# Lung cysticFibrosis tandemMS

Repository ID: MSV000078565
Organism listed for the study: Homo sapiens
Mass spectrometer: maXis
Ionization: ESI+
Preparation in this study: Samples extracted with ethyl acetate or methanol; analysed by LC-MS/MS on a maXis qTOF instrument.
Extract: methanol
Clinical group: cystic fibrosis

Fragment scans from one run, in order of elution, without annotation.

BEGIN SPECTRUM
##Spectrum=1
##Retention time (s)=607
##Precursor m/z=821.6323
#Product m/z	RA
146.9825	47
184.0747	80
185.0735	20
200.9548	17
226.9474	22
239.2366	16
243.9353	19
246.0621	16
265.9579	22
299.1193	16
343.8785	27
414.2932	20
448.9518	16
478.3222	16
480.2081	17
484.3105	18
491.3676	20
492.7180	23
538.0531	16
551.4938	30
552.5196	16
572.1305	20
573.4753	21
574.5123	31
614.8276	20
628.3536	16
662.7743	22
669.6193	16
686.9037	20
697.5264	19
709.7622	16
756.5549	20
811.6123	26
815.3454	17
817.6465	17
819.5157	100
END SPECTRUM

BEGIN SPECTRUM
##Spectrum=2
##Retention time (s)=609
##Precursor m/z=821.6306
#Product m/z	RA
105.1114	24
107.0910	21
146.9836	34
173.0735	22
184.0728	100
185.0766	28
239.2321	23
283.1125	21
295.3225	23
373.0957	21
383.0722	21
386.2736	21
408.2736	21
450.3990	21
464.2404	25
481.2336	21
483.2604	29
522.2363	21
524.3571	24
554.0640	26
559.1614	25
565.3743	30
573.4855	20
617.8455	26
619.6122	28
683.8101	20
692.7824	22
755.4913	21
756.5540	34
757.5613	23
793.9910	26
817.6326	34
818.5755	23
818.7178	23
819.5057	81
819.5880	24
END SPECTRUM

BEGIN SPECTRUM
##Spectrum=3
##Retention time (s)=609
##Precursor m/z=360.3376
#Product m/z	RA
108.0794	42
109.1077	60
123.1130	51
158.9633	95
162.1389	52
184.0816	65
204.0805	43
213.0616	51
216.2358	81
226.9543	100
246.2214	50
249.2557	42
267.2731	56
276.1231	62
292.2092	74
335.8393	50
340.3350	58
341.1797	62
353.9455	45
354.4360	42
357.3516	47
358.1726	58
358.2479	44
358.3692	54
END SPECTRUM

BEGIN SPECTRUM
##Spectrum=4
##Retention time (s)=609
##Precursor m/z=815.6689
#Product m/z	RA
104.1103	5
124.9992	10
133.0863	6
141.1696	7
146.9798	13
147.9853	5
158.9627	8
163.0319	7
169.1984	6
173.0501	6
173.0763	6
184.0728	100
185.0769	12
200.9492	6
206.0520	7
216.9209	5
265.9633	7
267.2562	6
339.3411	5
342.9864	5
419.3380	8
423.2786	5
441.2374	6
455.3143	5
535.4720	8
625.0368	5
628.5363	8
629.5358	5
728.7567	6
761.6776	5
774.5468	6
788.3950	5
788.7023	5
811.5974	37
812.6155	15
813.6068	8
END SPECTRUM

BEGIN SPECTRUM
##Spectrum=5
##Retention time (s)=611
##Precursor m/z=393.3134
#Product m/z	RA
143.9821	54
149.0232	100
150.0389	52
153.0316	35
158.0434	35
167.0315	55
169.0431	57
178.0371	35
192.9753	50
224.9223	67
227.0607	51
265.2694	50
281.1708	38
287.2313	48
293.2473	51
301.0906	53
318.1230	37
318.1621	42
352.4312	38
363.8235	53
365.4457	42
370.3109	58
375.1659	56
376.0257	49
379.2733	41
391.1275	39
391.2023	37
391.2298	50
END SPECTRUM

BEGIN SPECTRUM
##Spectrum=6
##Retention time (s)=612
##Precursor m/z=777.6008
#Product m/z	RA
158.9676	19
161.1347	26
184.0705	33
242.8923	20
265.2532	21
284.9397	22
311.1289	23
318.0131	23
339.2935	99
340.2921	49
360.3256	23
385.2440	20
393.2985	20
396.2671	25
414.9089	20
426.2306	23
431.9218	21
441.2373	38
441.2998	100
441.3610	29
442.2948	37
451.3071	26
470.9279	25
564.6884	32
577.5240	38
583.4064	29
602.2051	20
655.1443	22
666.9500	19
695.5603	24
723.4706	19
730.2449	20
771.3882	20
773.4929	23
773.6240	30
775.6155	24
END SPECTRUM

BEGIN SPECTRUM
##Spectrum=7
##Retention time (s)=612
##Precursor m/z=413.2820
#Product m/z	RA
129.9832	69
152.1542	77
189.0161	77
222.1293	100
231.2741	63
239.1397	71
245.0614	77
287.0796	65
297.2023	80
301.1335	75
303.1447	68
310.3153	89
336.6563	71
351.1662	78
352.8384	80
370.2650	85
372.2890	66
394.2657	92
398.2935	58
411.1938	69
411.2294	55
411.2778	57
411.7701	55
END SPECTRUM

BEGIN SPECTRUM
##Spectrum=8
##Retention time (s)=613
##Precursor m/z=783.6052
#Product m/z	RA
95.0826	4
108.9831	3
122.0996	4
124.9986	8
125.0610	3
146.9825	12
147.9964	4
157.1967	3
183.9601	4
184.0722	79
189.0133	4
220.9626	4
226.9508	6
228.9984	3
258.1215	3
281.1701	4
301.1396	5
332.1451	3
393.1683	5
393.2965	100
393.3524	4
394.2985	42
395.3106	7
413.2643	51
414.2706	18
415.2751	7
445.2709	3
566.9031	3
577.5084	11
579.5541	3
599.4974	9
600.5018	8
602.5134	4
713.4453	3
725.5054	4
756.5505	3
END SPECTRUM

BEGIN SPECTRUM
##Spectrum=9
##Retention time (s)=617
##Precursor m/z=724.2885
#Product m/z	RA
148.0690	3
184.0722	6
226.9528	6
333.0195	3
381.0654	4
399.0779	3
415.1038	3
667.2040	15
669.2040	3
683.2314	100
683.3030	6
684.2350	34
685.2294	37
686.2261	12
687.2317	4
701.2374	5
721.3356	3
722.5060	9
END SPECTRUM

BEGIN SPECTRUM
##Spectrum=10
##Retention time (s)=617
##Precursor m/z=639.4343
#Product m/z	RA
129.9900	54
145.1279	52
186.0763	63
197.9809	73
203.2145	54
211.1492	79
213.1864	69
264.2658	62
282.9316	62
284.2684	66
288.9182	72
300.2903	61
301.9301	62
355.2454	58
358.1687	58
391.1983	75
453.1474	85
471.4159	63
472.8208	52
510.2036	58
520.7460	56
531.9650	63
541.2883	68
553.3044	89
569.2930	99
569.3317	100
580.4165	73
591.3187	56
601.6243	56
618.4240	73
622.2990	69
623.0933	70
636.3782	75
637.3121	72
637.3823	73
637.4628	58
END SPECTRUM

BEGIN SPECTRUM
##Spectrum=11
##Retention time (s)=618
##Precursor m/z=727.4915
#Product m/z	RA
158.9665	65
166.8852	32
167.9792	33
184.0771	34
184.8870	29
252.8782	30
259.1584	38
261.0161	35
288.9233	40
313.2629	31
337.2665	30
339.2167	29
359.0544	30
362.9289	34
389.1473	35
392.0255	32
420.9041	28
456.9079	28
463.2491	34
514.9560	36
521.9321	30
566.8942	29
589.5789	36
619.0283	28
665.1073	32
683.2294	100
683.2904	31
684.2261	55
685.2385	51
685.4294	38
686.2372	29
711.5607	29
715.1421	36
716.8190	28
724.4990	29
725.4489	53
END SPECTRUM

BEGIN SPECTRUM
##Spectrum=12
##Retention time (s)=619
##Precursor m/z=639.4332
#Product m/z	RA
103.9034	31
151.0594	43
177.1120	42
201.0762	34
215.0877	44
226.9519	53
255.2340	45
295.1893	48
302.7018	31
303.2212	32
310.3331	32
333.1106	38
351.3790	30
357.1231	31
362.9289	34
373.2381	47
387.9434	46
430.9015	30
468.3802	33
505.0627	28
531.3691	32
560.6069	45
569.3177	100
570.3193	36
571.0275	32
571.3365	56
575.7867	34
637.2976	28
637.3864	41
END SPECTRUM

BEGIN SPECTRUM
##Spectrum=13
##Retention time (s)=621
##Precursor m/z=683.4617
#Product m/z	RA
129.9833	66
149.0683	99
151.1181	56
216.9269	63
226.9459	84
241.0512	71
259.1136	77
265.2761	73
308.9573	63
347.0108	58
349.2938	60
356.0637	89
362.9414	73
401.9431	55
404.9362	73
430.0760	62
476.9400	53
481.8710	100
483.1952	49
505.4384	49
549.8904	56
550.7958	58
553.2657	49
595.2639	75
599.2703	53
613.3787	63
614.3497	52
617.5295	55
628.9329	59
641.0650	51
663.4204	64
679.4838	58
680.4695	52
681.3209	51
681.3832	58
681.5037	63
END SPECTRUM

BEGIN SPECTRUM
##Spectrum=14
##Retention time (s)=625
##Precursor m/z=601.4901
#Product m/z	RA
161.0186	44
226.9469	33
244.8497	36
254.2336	29
288.8318	43
332.2540	36
361.2743	37
378.1661	34
389.2452	45
465.1992	36
479.3366	34
484.3676	36
490.3539	29
499.2133	37
502.5572	36
511.3863	45
529.3026	61
533.2232	35
541.7653	31
553.4086	29
597.3817	32
598.3935	48
599.0653	31
599.3288	100
599.4088	62
599.5190	38
END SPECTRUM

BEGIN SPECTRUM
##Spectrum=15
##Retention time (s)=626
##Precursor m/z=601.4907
#Product m/z	RA
121.0620	55
162.9683	54
221.1400	47
221.9722	42
226.9537	100
237.9198	45
250.2491	48
253.2321	41
262.2515	52
264.9260	55
269.9559	57
294.9395	47
300.9732	55
328.9007	41
333.9459	40
345.1377	54
356.9648	55
360.1292	59
379.2190	56
384.9121	44
393.1603	48
424.2326	43
429.2713	53
478.1089	55
505.2946	55
507.3719	44
536.4805	41
538.3715	91
562.9026	42
566.7751	45
597.4105	41
598.3762	69
599.3394	75
599.3895	51
599.4398	63
599.5910	64
END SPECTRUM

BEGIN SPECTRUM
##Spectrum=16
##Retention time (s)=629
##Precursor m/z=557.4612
#Product m/z	RA
134.0888	23
173.0736	24
201.9120	31
216.9267	20
218.9150	29
282.9049	25
288.2032	21
289.9350	24
293.1213	19
309.1878	24
352.9131	28
371.2241	27
377.1492	24
421.0915	34
421.9002	21
431.7936	22
457.2946	20
459.2324	22
471.3813	19
472.2197	24
487.0113	28
488.1666	21
492.2632	27
514.3463	22
543.9437	25
553.0808	25
554.5416	25
555.2411	15
555.3080	100
555.4085	37
555.4813	34
END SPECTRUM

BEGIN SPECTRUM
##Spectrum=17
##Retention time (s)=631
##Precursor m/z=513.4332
#Product m/z	RA
96.0218	40
137.0211	61
200.9574	61
201.0336	57
226.9557	51
242.9231	59
243.1154	51
274.1724	44
306.8970	44
308.9075	32
311.9363	46
332.0469	46
370.7242	74
373.7104	65
374.8766	43
379.9048	44
381.2904	47
384.2057	59
407.2968	38
408.7757	53
443.3205	43
444.8592	42
469.1289	51
469.9825	41
506.0414	46
510.3514	74
511.0483	43
511.2012	39
511.2890	38
511.3587	100
END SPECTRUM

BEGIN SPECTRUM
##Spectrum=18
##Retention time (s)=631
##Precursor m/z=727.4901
#Product m/z	RA
146.9815	55
158.9650	59
199.1621	48
216.9216	56
226.9515	52
311.2058	45
317.1335	51
324.8252	52
340.1621	50
364.2787	49
365.2628	52
381.2943	66
386.9833	66
391.8948	54
401.9333	60
421.8426	53
430.6695	46
434.3353	52
435.2105	57
455.8191	51
463.2397	57
506.4756	64
592.7931	50
592.9836	65
605.9012	49
658.3813	56
659.6224	58
662.4775	50
683.2372	73
685.4340	50
687.4663	78
695.2659	48
724.5364	100
725.2851	50
725.4007	81
725.5365	80
END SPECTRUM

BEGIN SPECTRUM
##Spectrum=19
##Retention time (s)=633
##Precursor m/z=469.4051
#Product m/z	RA
118.9697	22
131.9342	36
158.0733	35
158.9651	26
160.9832	32
200.9519	30
215.0699	26
217.9182	30
226.9450	25
262.0775	21
265.9589	100
282.1290	31
283.1795	38
307.1795	32
335.9995	23
363.6754	36
403.1560	28
427.2836	72
428.2825	51
433.7676	37
447.3217	22
467.0932	22
467.1663	29
467.2308	25
467.2610	23
467.3269	32
467.3985	31
END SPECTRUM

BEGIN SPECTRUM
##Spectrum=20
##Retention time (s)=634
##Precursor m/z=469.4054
#Product m/z	RA
158.9651	98
172.1199	38
185.8891	41
187.0546	33
226.9529	82
232.0735	41
265.9615	100
266.9602	84
270.7279	36
283.1726	39
284.1678	42
297.9539	35
321.3246	47
334.9316	34
351.1550	37
359.1332	43
377.3037	41
381.1975	41
390.2231	47
401.9267	35
403.1497	36
407.7309	33
421.3528	51
426.3004	34
427.2773	85
428.2865	46
450.8845	44
462.7821	54
466.2423	46
467.3370	82
467.8159	54
END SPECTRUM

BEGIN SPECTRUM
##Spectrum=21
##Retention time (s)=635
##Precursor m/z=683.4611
#Product m/z	RA
101.1375	80
149.1287	74
226.8747	66
226.9496	80
255.2367	97
258.1597	97
262.1805	91
270.9733	65
363.3074	74
374.8844	83
400.2610	63
411.8789	71
412.9051	71
416.8723	89
424.1791	68
445.9509	65
465.2288	97
471.2169	65
479.2795	68
481.8571	65
498.8929	72
499.2306	91
522.2812	69
546.8147	69
565.8516	82
570.9125	66
597.3616	71
601.2726	65
613.3264	75
614.3596	85
617.3010	78
663.4449	83
671.1022	83
679.4645	100
680.6085	65
681.3924	88
END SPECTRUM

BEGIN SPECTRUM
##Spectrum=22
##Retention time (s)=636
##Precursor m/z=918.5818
#Product m/z	RA
146.9807	64
247.2305	50
265.9631	59
266.2552	52
279.2723	57
284.0067	52
361.1038	53
362.9207	49
418.9302	52
433.2953	54
472.9027	50
555.1036	51
578.5580	60
579.5282	59
593.8464	46
599.5042	53
627.5256	52
645.8835	50
678.0158	100
709.8359	48
731.9282	48
749.5064	59
752.4968	51
770.6971	52
782.5521	71
782.5958	92
783.5679	59
785.5757	83
788.8188	47
846.6108	58
850.5608	57
850.8012	72
852.5928	47
894.0833	67
906.7332	54
918.5915	65
END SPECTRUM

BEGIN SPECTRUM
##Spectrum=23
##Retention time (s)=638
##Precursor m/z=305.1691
#Product m/z	RA
113.0602	26
129.9855	27
159.9802	20
160.9706	29
168.9966	25
180.0230	25
210.1502	36
260.8906	21
272.1636	24
275.0365	28
276.0404	36
281.9087	25
285.0305	28
303.1031	100
END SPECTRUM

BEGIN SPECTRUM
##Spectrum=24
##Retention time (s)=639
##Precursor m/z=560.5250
#Product m/z	RA
103.0392	65
158.9702	69
188.1064	93
191.8466	53
216.9209	78
333.1866	53
355.1480	60
369.0869	60
375.1660	51
378.9054	54
379.8238	65
391.1591	73
415.2941	56
420.9160	51
421.2141	65
443.8658	54
447.3136	62
455.2251	51
461.2726	69
473.1455	72
487.2441	84
495.7079	94
506.5703	88
515.3235	100
516.5596	59
518.1616	53
548.8361	53
557.3323	75
557.5489	51
558.3139	43
558.8415	81
END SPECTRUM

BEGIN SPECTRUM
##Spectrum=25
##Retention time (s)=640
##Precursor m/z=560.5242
#Product m/z	RA
158.9627	64
172.1144	57
200.9520	46
226.9528	45
229.0617	56
243.9477	85
255.2338	79
281.1342	56
291.8862	50
298.1704	45
303.0720	45
305.1527	61
339.1835	56
341.2238	63
352.9029	49
356.9123	50
363.1750	68
389.1024	71
395.2026	45
402.7249	62
422.8775	44
435.1944	44
444.8513	46
446.3127	67
447.7976	64
477.1742	56
487.9206	49
515.3169	100
526.8428	83
529.3300	68
553.2401	51
557.4452	52
558.2302	68
558.4371	55
END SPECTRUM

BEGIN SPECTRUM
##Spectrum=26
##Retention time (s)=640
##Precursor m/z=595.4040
#Product m/z	RA
129.9859	58
159.1207	52
173.0789	100
211.1695	69
224.9731	49
230.1108	48
233.1477	58
245.9561	58
252.8745	63
258.9373	57
268.2947	60
268.9599	75
271.9700	55
316.2063	55
321.9027	47
342.1321	49
364.1007	52
367.2774	45
391.9228	58
425.1758	49
430.9099	46
445.2542	49
452.3602	52
507.3228	51
525.2802	72
526.2674	59
526.2767	56
528.0308	49
529.2842	63
529.3895	47
553.0108	47
556.8726	51
586.8089	48
592.8970	61
593.3551	82
593.4078	54
END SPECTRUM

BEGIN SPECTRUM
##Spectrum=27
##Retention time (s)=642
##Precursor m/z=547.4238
#Product m/z	RA
119.0479	9
121.0621	7
133.0886	8
165.0116	7
177.1092	8
193.0144	56
194.0131	8
195.0175	7
199.0921	9
243.9446	8
256.1404	12
305.1375	100
305.3691	8
306.1412	44
307.1359	7
309.0410	8
323.1466	23
365.1188	8
399.2112	10
404.2315	7
413.2006	7
432.8816	9
435.2774	11
442.3162	9
465.1047	11
477.4306	7
481.2709	19
482.2572	16
503.3067	7
509.2110	8
545.2252	8
545.3074	25
545.3694	15
545.4067	7
545.4808	9
END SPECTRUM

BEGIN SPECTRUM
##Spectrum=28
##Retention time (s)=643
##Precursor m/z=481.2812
#Product m/z	RA
121.0620	6
133.0839	9
165.0882	7
171.0589	8
207.1356	8
243.1249	6
248.1198	7
259.0716	8
260.8937	10
278.2892	7
280.8906	6
284.1845	9
305.0424	8
327.1063	9
354.6906	7
383.3134	6
421.1935	8
441.2959	100
442.0838	5
442.2974	27
443.3048	4
465.3148	6
466.3110	6
467.8546	6
478.2872	7
479.2188	6
479.2624	7
END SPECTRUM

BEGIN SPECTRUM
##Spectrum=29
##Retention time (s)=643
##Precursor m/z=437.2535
#Product m/z	RA
97.1030	74
151.1497	54
184.8868	64
252.8681	59
261.1765	80
267.0415	74
287.1402	83
317.2117	68
320.8754	100
321.1463	52
330.3419	64
340.9921	87
345.8218	52
373.1032	68
374.7960	71
379.1919	57
399.9786	78
405.3761	86
406.1376	81
411.4028	90
421.4344	99
431.9630	55
432.0912	75
433.2831	54
435.2108	78
435.2576	78
435.3354	99
435.3810	61
END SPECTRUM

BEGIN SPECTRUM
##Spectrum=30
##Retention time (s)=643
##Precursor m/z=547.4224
#Product m/z	RA
113.1320	15
155.1108	6
193.0129	48
194.0155	10
209.0383	7
211.0257	8
244.1310	9
305.1371	100
306.1369	33
306.2841	8
307.1419	8
323.1496	22
324.1404	9
332.0471	7
333.1647	8
337.2004	7
357.0325	8
358.7751	9
396.2235	8
398.4006	8
436.2719	6
441.2623	6
465.2719	7
469.3188	9
477.2610	10
477.4435	6
478.4265	6
481.2603	20
482.2722	6
529.3643	6
544.4310	6
544.5264	8
545.3666	16
545.8245	9
547.4246	7
END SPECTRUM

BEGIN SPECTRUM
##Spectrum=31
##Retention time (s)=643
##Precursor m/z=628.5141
#Product m/z	RA
225.0118	9
227.9549	8
231.1349	7
255.0875	8
262.2483	7
264.2625	8
311.3044	9
405.2400	7
417.2585	9
425.1223	8
429.3290	7
439.1752	9
451.1379	7
453.8210	8
468.0784	8
490.8780	8
513.8815	8
528.2501	7
560.3378	8
560.4031	11
560.4983	100
560.5922	8
560.8324	7
561.3885	9
561.5024	43
562.4260	8
562.5056	8
563.5023	8
564.7828	8
597.4592	10
624.6387	7
625.3763	7
625.4266	7
625.6385	7
626.2557	9
626.5644	7
END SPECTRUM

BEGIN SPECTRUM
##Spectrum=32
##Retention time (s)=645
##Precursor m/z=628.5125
#Product m/z	RA
123.1152	5
202.0958	6
213.1516	5
216.9273	5
223.1238	6
226.9558	6
262.2484	5
324.2557	6
326.2434	4
340.2469	5
349.8552	7
362.9210	4
393.2118	5
414.3742	7
420.8915	6
441.2917	6
443.2456	5
451.4213	5
469.8493	6
472.9117	6
525.2914	5
539.1058	6
543.5866	6
560.4985	100
561.1141	5
561.5049	40
562.5000	11
611.4875	5
619.4041	7
625.3401	6
625.3881	7
625.4444	5
625.6337	5
626.3117	5
626.3994	6
626.6991	6
END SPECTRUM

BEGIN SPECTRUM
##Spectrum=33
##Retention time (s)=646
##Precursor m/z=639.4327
#Product m/z	RA
123.0424	13
133.0863	14
196.0302	14
223.1328	16
226.9469	13
227.9521	31
272.1604	16
282.2830	15
291.0033	16
297.0996	14
308.9642	13
317.0808	15
328.1184	15
331.1671	14
372.9959	12
407.3055	12
414.1557	19
426.0132	13
441.2501	13
445.0739	12
480.8756	16
524.8403	17
527.5419	13
553.3011	13
569.3188	25
569.3801	100
570.3153	23
570.3850	45
571.3847	23
572.3687	13
607.3868	14
617.6331	12
620.4396	12
633.0105	16
637.3801	26
637.4184	24
END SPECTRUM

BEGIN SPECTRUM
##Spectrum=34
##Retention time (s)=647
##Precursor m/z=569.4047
#Product m/z	RA
209.0357	41
226.9535	33
247.1996	44
265.2728	50
294.9358	48
295.0081	37
305.1573	37
317.9282	41
345.1232	39
362.9194	100
392.2460	50
397.2105	36
401.7396	53
426.9994	49
430.0511	50
432.9108	47
441.2974	39
443.3338	33
458.7979	43
466.4833	39
469.1986	58
481.2204	42
499.2402	47
503.3026	39
509.2293	34
509.4178	48
543.6194	41
564.9300	47
566.2642	37
566.3727	45
566.4205	46
566.4804	58
566.9793	39
567.3261	52
567.3773	39
567.4416	42
END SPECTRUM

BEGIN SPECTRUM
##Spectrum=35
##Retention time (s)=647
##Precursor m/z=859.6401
#Product m/z	RA
172.0101	3
184.0719	3
226.9540	4
441.2970	100
442.3009	34
442.4755	3
443.3037	7
END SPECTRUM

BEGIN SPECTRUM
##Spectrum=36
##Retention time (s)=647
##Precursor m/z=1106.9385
#Product m/z	RA
158.9653	5
171.9919	8
218.9181	5
219.0859	5
226.9541	18
230.9537	6
256.9659	6
265.9637	6
305.1320	7
341.9814	9
404.9400	5
430.9097	15
431.9118	6
441.2961	5
456.3382	5
460.5553	5
498.9025	6
520.5285	6
553.0953	6
556.0563	7
557.6243	5
558.4233	6
560.4995	100
561.5072	42
562.5115	10
562.5870	6
566.8881	16
569.3824	11
570.3815	6
571.3680	5
686.5966	7
754.5458	6
772.4999	5
832.5751	6
838.8556	6
907.1000	5
END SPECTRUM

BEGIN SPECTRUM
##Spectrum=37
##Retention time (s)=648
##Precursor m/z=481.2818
#Product m/z	RA
97.1012	10
171.0044	11
174.0802	8
209.0385	8
243.9354	12
245.1270	9
265.1659	9
296.3629	9
307.1798	11
308.3351	10
315.1531	8
316.1570	7
326.2077	8
345.1306	9
350.2462	7
363.1790	10
377.2383	13
411.2176	12
437.9798	8
439.2006	8
441.2969	100
441.9818	8
442.3020	58
444.2139	11
453.3638	9
459.3180	8
460.3034	11
477.7888	5
478.2703	8
479.2423	13
479.2976	14
479.4309	10
479.7725	9
END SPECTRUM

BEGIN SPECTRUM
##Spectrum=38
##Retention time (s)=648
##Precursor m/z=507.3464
#Product m/z	RA
108.0816	21
140.0797	22
172.0310	30
177.1146	22
199.1007	28
210.1186	26
218.9151	28
282.2797	23
283.2532	23
294.3115	22
303.9424	24
306.8955	23
312.9285	29
333.7027	28
368.7661	22
369.2782	26
400.2456	20
407.0927	23
421.1694	31
427.7273	24
436.2786	31
437.2382	100
439.0964	24
439.2506	20
441.2947	74
442.2968	79
443.3045	27
448.2863	21
463.2533	21
465.2724	21
504.2626	21
504.3231	42
504.8212	29
505.1118	43
END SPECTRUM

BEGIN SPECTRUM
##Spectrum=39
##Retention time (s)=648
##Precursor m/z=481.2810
#Product m/z	RA
144.0827	7
171.1035	5
209.0416	5
210.1102	5
226.9562	5
266.1324	4
293.1763	5
311.1646	4
319.2601	5
320.0106	5
323.1251	4
325.9673	4
381.3030	5
382.7574	4
391.2462	5
395.3535	4
413.2579	5
414.2615	4
437.2686	4
439.3553	4
441.2957	100
442.2984	17
443.3105	4
446.2840	7
457.4060	4
462.4662	6
475.2994	7
478.2773	4
478.8017	7
479.2484	3
479.2894	5
END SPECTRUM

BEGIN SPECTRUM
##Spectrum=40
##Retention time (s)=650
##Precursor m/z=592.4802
#Product m/z	RA
119.0849	17
158.9603	16
167.0831	13
173.0772	100
230.1109	13
232.9748	14
248.2079	13
261.2187	18
265.9538	16
305.1393	20
305.1534	16
306.1556	16
317.1093	14
338.1367	17
376.1843	15
391.8995	17
405.1364	15
408.2136	14
469.2375	18
519.8389	14
522.2185	21
525.2770	38
525.3876	15
526.2907	21
547.2670	13
547.3901	20
547.4438	16
575.3954	13
577.5115	16
586.6022	14
588.8546	19
589.3998	13
590.3658	15
590.4415	50
590.5165	14
590.5649	14
END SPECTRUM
